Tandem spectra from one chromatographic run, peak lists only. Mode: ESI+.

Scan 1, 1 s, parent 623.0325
LARGE [20-100%]: 393.969; 455.987; 475.993; 477.989; 540.006; 558.017; 623.031
SMALL [0-20%]: 289.945; 290.929; 331.953; 351.957; 395.966; 413.975; 415.972; 457.985; 478.987; 494.008; 541.006

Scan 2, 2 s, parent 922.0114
LARGE [20-100%]: 922.012
SMALL [0-20%]: 151.941; 300.993

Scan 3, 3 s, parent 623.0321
LARGE [20-100%]: 393.969; 455.988; 475.992; 477.987; 540.005; 558.014; 623.032
SMALL [0-20%]: 269.936; 289.942; 331.953; 351.958; 373.962; 413.976; 415.975; 457.984; 478.979; 541.006; 559.018

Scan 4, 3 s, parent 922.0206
LARGE [20-100%]: 922.008
SMALL [0-20%]: 339.943

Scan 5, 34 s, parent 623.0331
LARGE [20-100%]: 393.971; 413.977; 455.987; 475.995; 477.987; 540.005; 558.015; 623.033
SMALL [0-20%]: 125.990; 269.939; 289.942; 290.925; 331.952; 351.960; 415.969; 457.984; 541.005; 559.023

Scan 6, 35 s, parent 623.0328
LARGE [20-100%]: 393.972; 475.992; 477.989; 540.007; 558.015; 623.033
SMALL [0-20%]: 269.938; 287.948; 289.943; 291.934; 331.956; 351.959; 353.956; 413.976; 415.973; 455.986; 541.008; 559.026

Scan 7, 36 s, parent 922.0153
LARGE [20-100%]: 922.012
SMALL [0-20%]: 191.064; 354.116

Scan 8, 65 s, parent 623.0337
LARGE [20-100%]: 393.970; 455.984; 475.995; 477.989; 540.005; 558.017; 623.031
SMALL [0-20%]: 125.991; 289.942; 331.951; 333.944; 351.963; 353.959; 413.975; 415.973; 457.981; 478.989; 541.007

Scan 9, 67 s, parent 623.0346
LARGE [20-100%]: 455.988; 475.995; 477.989; 540.005; 558.016; 623.033
SMALL [0-20%]: 289.942; 291.940; 329.959; 331.953; 351.959; 353.956; 393.969; 413.976; 415.975; 457.981; 478.990; 541.011

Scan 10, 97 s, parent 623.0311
LARGE [20-100%]: 393.971; 455.989; 475.990; 477.991; 540.005; 558.017; 623.033
SMALL [0-20%]: 125.990; 269.936; 289.943; 290.927; 331.951; 351.961; 353.953; 373.965; 413.978; 415.973; 541.007

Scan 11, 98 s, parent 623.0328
LARGE [20-100%]: 393.968; 477.989; 540.006; 558.018; 623.032
SMALL [0-20%]: 287.950; 289.944; 291.941; 331.951; 351.961; 353.952; 373.964; 395.970; 413.976; 415.974; 455.990; 475.994; 541.010

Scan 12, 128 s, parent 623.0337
LARGE [20-100%]: 393.972; 455.986; 475.997; 477.992; 540.007; 558.019; 623.034
SMALL [0-20%]: 287.944; 289.943; 291.938; 331.953; 333.950; 353.951; 373.965; 413.981; 415.971; 457.983; 541.008

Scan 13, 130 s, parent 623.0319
LARGE [20-100%]: 393.970; 455.987; 475.994; 477.989; 540.006; 558.019; 623.033
SMALL [0-20%]: 289.943; 291.942; 331.951; 351.959; 373.958; 395.964; 413.973; 415.974; 457.982; 478.979; 541.006

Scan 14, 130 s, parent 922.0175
LARGE [20-100%]: 922.017
SMALL [0-20%]: 492.962; 513.899; 545.874; 644.019; 791.010

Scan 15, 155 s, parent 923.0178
LARGE [20-100%]: 301.073; 302.077
SMALL [0-20%]: 303.074; 304.103; 342.089; 923.030

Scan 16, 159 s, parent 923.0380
LARGE [20-100%]: 301.073; 302.075
SMALL [0-20%]: 124.089; 300.957; 303.053; 303.079; 304.067; 319.086; 643.965; 644.015; 749.330

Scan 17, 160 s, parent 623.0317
LARGE [20-100%]: 393.969; 455.987; 475.993; 477.988; 540.002; 558.018; 623.031
SMALL [0-20%]: 287.941; 289.942; 331.955; 351.961; 353.954; 373.963; 395.962; 413.973; 415.970; 457.980; 541.010

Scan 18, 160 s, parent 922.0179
LARGE [20-100%]: 301.066; 922.019
SMALL [0-20%]: 225.999; 226.029; 301.001; 302.077; 303.071; 321.089; 598.195; 727.756; 770.957

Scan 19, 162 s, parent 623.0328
LARGE [20-100%]: 393.971; 455.984; 475.993; 477.990; 540.006; 558.016; 623.033
SMALL [0-20%]: 274.935; 289.944; 291.942; 331.954; 351.960; 395.969; 413.978; 415.971; 457.985; 541.000; 559.025

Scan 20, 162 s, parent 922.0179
LARGE [20-100%]: 301.076
SMALL [0-20%]: 302.078; 408.022; 628.397; 644.033; 789.966

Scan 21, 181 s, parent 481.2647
LARGE [20-100%]: 481.259
SMALL [0-20%]: 112.082; 129.105; 164.042; 227.096; 231.062; 235.081; 237.057; 268.159; 285.056; 299.111; 331.162; 342.942; 357.096; 479.222

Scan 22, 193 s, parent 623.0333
LARGE [20-100%]: 393.970; 455.988; 475.995; 477.991; 540.005; 558.018; 623.032
SMALL [0-20%]: 125.991; 247.936; 289.942; 331.954; 349.965; 351.954; 413.974; 415.972; 457.984; 478.970; 541.009

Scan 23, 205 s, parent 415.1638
LARGE [20-100%]: 227.055; 245.070; 263.077
SMALL [0-20%]: 124.970; 189.044; 223.097; 244.824; 246.084; 251.080; 264.084; 265.073; 266.089; 268.081; 281.082; 286.093; 326.064; 357.161; 413.263

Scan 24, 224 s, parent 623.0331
LARGE [20-100%]: 393.970; 455.988; 475.997; 477.989; 540.005; 558.014; 623.031
SMALL [0-20%]: 287.951; 289.943; 291.939; 311.943; 331.953; 351.959; 395.966; 413.973; 415.971; 457.981; 541.011

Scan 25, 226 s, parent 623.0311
LARGE [20-100%]: 393.968; 477.987; 540.007; 558.015; 623.033
SMALL [0-20%]: 289.937; 331.956; 351.964; 352.944; 353.956; 395.971; 413.977; 415.973; 455.988; 457.983; 475.992; 478.993; 541.004

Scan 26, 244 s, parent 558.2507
LARGE [20-100%]: 558.247
SMALL [0-20%]: 133.096; 154.080; 179.068; 179.103; 209.116; 244.104; 246.022; 255.125; 256.089; 316.191; 327.106; 409.023; 524.239

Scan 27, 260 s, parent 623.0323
LARGE [20-100%]: 393.970; 475.993; 477.989; 540.006; 558.017; 623.032
SMALL [0-20%]: 287.951; 289.945; 331.954; 333.950; 351.959; 353.954; 413.976; 415.973; 455.986; 457.986; 541.008; 559.020

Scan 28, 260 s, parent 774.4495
LARGE [20-100%]: 337.249; 462.266; 463.269; 480.278; 481.275; 498.288
SMALL [0-20%]: 126.021; 227.140; 319.251; 320.246; 337.195; 338.249; 464.273; 482.275; 499.291; 516.298; 517.299; 518.301

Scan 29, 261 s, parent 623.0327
LARGE [20-100%]: 393.969; 455.985; 475.994; 477.989; 540.006; 558.016; 623.032
SMALL [0-20%]: 287.950; 289.945; 331.953; 333.946; 351.960; 373.966; 413.976; 415.970; 457.984; 478.982; 541.011

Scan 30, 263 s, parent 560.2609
LARGE [20-100%]: 560.263
SMALL [0-20%]: 102.054; 127.079; 140.089; 168.057; 215.181; 242.012; 258.190; 322.211; 446.303; 458.281; 527.300; 554.220

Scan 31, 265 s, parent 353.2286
LARGE [20-100%]: 353.226
SMALL [0-20%]: 121.082; 131.073; 141.097; 174.124; 175.114; 179.108; 182.148; 183.074; 201.105; 213.083; 215.094; 225.100; 249.140; 334.202; 335.214; 351.215; 351.255

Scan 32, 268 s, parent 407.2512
LARGE [20-100%]: 136.063; 139.049
SMALL [0-20%]: 107.079; 113.087; 121.042; 137.062; 140.047; 159.118; 199.075; 220.134; 277.162; 287.136; 323.040; 374.246; 389.251; 405.251; 405.288; 407.248

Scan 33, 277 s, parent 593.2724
LARGE [20-100%]: 593.276
SMALL [0-20%]: 130.047; 142.938; 246.096; 348.074; 355.112; 367.129; 379.291; 390.200; 473.233; 473.335; 476.160; 491.326; 497.201; 554.236; 557.246; 572.236; 591.249

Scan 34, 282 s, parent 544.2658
LARGE [20-100%]: 544.266
SMALL [0-20%]: 152.068; 180.102; 189.055; 213.118; 271.112; 294.175; 325.135; 353.208; 373.652; 389.273; 443.288; 520.219; 523.216; 526.264; 527.260; 542.156; 542.238

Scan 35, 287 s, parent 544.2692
LARGE [20-100%]: 544.265
SMALL [0-20%]: 121.098; 309.201; 321.262; 339.274; 370.749; 372.235; 395.180; 508.245; 524.228; 526.261; 538.245; 542.257

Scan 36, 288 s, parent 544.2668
LARGE [20-100%]: 544.267
SMALL [0-20%]: 199.129; 200.111; 242.005; 248.994; 265.061; 273.198; 297.262; 302.047; 322.200; 508.210; 508.255; 526.176; 526.248; 527.256; 538.245; 541.296; 542.264

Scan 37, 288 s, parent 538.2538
LARGE [20-100%]: 520.234; 538.250
SMALL [0-20%]: 148.003; 171.114; 198.080; 232.109; 253.157; 307.135; 413.247; 484.205; 485.268; 486.267; 502.229; 503.139; 503.234; 521.244; 521.272; 522.254

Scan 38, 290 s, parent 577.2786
LARGE [20-100%]: 577.277
SMALL [0-20%]: 131.072; 142.939; 142.965; 148.077; 189.128; 253.185; 401.025; 457.331; 472.212; 520.226; 538.246; 556.256; 557.276; 561.252; 574.158; 575.276; 575.326

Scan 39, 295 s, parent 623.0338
LARGE [20-100%]: 393.969; 455.984; 475.991; 477.988; 540.005; 558.012; 623.030
SMALL [0-20%]: 287.949; 289.946; 290.934; 329.954; 331.952; 351.963; 413.974; 415.971; 457.984; 478.988; 541.008

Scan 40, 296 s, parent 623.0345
LARGE [20-100%]: 393.969; 455.986; 475.994; 477.987; 540.006; 558.017; 623.033
SMALL [0-20%]: 287.949; 289.939; 329.960; 331.952; 351.958; 373.969; 395.965; 413.974; 415.973; 457.983; 541.008

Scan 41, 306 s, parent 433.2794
LARGE [20-100%]: 136.061; 137.044
SMALL [0-20%]: 97.085; 107.082; 109.102; 111.080; 117.071; 121.046; 135.114; 138.048; 234.146; 304.150; 321.309; 322.226; 372.221; 415.280; 431.274; 433.280

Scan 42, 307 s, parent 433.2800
LARGE [20-100%]: 136.065; 137.045
SMALL [0-20%]: 96.068; 98.095; 99.076; 106.077; 133.067; 138.029; 138.047; 158.960; 183.152; 247.206; 281.099; 343.200; 387.227; 415.257; 431.256; 433.274

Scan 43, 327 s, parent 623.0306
LARGE [20-100%]: 393.967; 475.992; 477.988; 540.005; 558.014; 623.033
SMALL [0-20%]: 289.949; 331.952; 351.954; 353.954; 373.965; 395.970; 411.978; 413.977; 415.972; 455.989; 457.980; 540.996

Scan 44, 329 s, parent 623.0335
LARGE [20-100%]: 393.968; 455.990; 475.992; 477.987; 540.005; 558.017; 623.031
SMALL [0-20%]: 125.993; 287.946; 289.942; 329.951; 331.953; 351.963; 353.953; 413.979; 415.972; 478.987; 541.009

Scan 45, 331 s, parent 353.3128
LARGE [20-100%]: 353.314
SMALL [0-20%]: 126.081; 170.108; 177.116; 185.080; 280.292; 296.302; 302.269; 309.260; 309.291; 351.224; 351.300

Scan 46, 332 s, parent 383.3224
LARGE [20-100%]: 383.322
SMALL [0-20%]: 98.063; 159.112; 163.109; 179.113; 195.180; 217.201; 233.220; 262.228; 315.186; 331.212; 339.277; 340.278; 356.211; 359.220; 381.213; 381.245; 381.329

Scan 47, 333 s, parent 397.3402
LARGE [20-100%]: 397.341
SMALL [0-20%]: 127.012; 151.110; 160.093; 172.123; 235.094; 272.196; 277.192; 281.074; 288.211; 295.159; 325.306; 327.176; 336.175; 343.215; 381.309; 395.154; 395.265

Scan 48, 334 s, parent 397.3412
LARGE [20-100%]: 397.341
SMALL [0-20%]: 185.129; 324.286; 395.329

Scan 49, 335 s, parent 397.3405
LARGE [20-100%]: 397.341
SMALL [0-20%]: 171.117; 185.130; 201.127; 309.177; 310.175; 355.218; 361.236; 373.226; 379.326; 395.326

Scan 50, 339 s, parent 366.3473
LARGE [20-100%]: 294.278; 295.279
SMALL [0-20%]: 111.086; 139.078; 195.091; 264.277; 274.142; 283.150; 283.200; 292.270; 292.299; 295.244; 320.259; 323.256; 323.312; 337.307; 349.201; 364.266

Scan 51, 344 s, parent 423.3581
LARGE [20-100%]: 423.356
SMALL [0-20%]: 112.037; 128.142; 162.009; 182.127; 193.145; 219.156; 241.184; 288.151; 294.027; 294.271; 319.177; 362.256; 365.223; 387.230; 420.346; 421.261; 421.347

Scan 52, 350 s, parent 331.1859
LARGE [20-100%]: 163.071; 290.286
SMALL [0-20%]: 121.098; 131.088; 149.124; 165.130; 185.130; 193.037; 235.164; 257.114; 290.195; 328.181

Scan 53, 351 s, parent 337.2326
LARGE [20-100%]: 334.309; 335.310
SMALL [0-20%]: 107.078; 109.083; 126.085; 151.085; 279.164; 290.284; 291.285; 294.097; 317.312; 334.261; 335.191; 335.223; 337.230

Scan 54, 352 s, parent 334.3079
LARGE [20-100%]: 290.286; 334.309
SMALL [0-20%]: 105.075; 119.088; 147.071; 276.152; 291.289; 332.210

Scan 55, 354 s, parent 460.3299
LARGE [20-100%]: 136.061; 137.046
SMALL [0-20%]: 107.071; 119.078; 124.999; 136.027; 137.027; 159.114; 216.070; 248.109; 288.199; 354.322; 391.145; 415.225; 415.292; 443.229; 458.404; 460.327

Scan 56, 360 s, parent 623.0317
LARGE [20-100%]: 393.965; 475.994; 477.988; 540.006; 558.019; 623.029
SMALL [0-20%]: 291.939; 292.923; 331.955; 353.956; 373.955; 395.965; 413.974; 415.970; 455.987; 457.986; 478.986; 540.997

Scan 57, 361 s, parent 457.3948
LARGE [20-100%]: 425.370; 426.366; 457.399
SMALL [0-20%]: 95.053; 116.066; 136.059; 137.047; 172.093; 184.072; 223.130; 328.234; 383.040; 415.263; 425.222; 427.341; 427.386; 455.310; 455.383

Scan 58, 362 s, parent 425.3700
LARGE [20-100%]: 425.371
SMALL [0-20%]: 130.085; 149.103; 183.044; 183.176; 184.068; 267.067; 268.156; 316.151; 333.908; 381.301; 382.328; 390.293; 423.276; 423.349

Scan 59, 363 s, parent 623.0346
LARGE [20-100%]: 393.969; 475.997; 477.986; 540.001; 558.019; 623.031
SMALL [0-20%]: 274.929; 289.939; 291.935; 331.952; 333.943; 351.965; 413.974; 415.970; 455.986; 457.983; 478.994; 541.006

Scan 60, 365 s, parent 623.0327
LARGE [20-100%]: 455.987; 475.992; 477.989; 540.007; 558.015; 623.033
SMALL [0-20%]: 274.932; 287.947; 289.943; 331.954; 333.948; 349.962; 351.957; 353.956; 393.968; 413.970; 415.974; 541.010

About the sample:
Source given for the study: animalia
Instrument: maXis
Preparation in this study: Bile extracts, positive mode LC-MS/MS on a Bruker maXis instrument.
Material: bile
Method: positive mode LC-MS/MS, maXis
Project: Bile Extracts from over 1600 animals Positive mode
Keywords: Bile Acids, Animals, Bile Salts
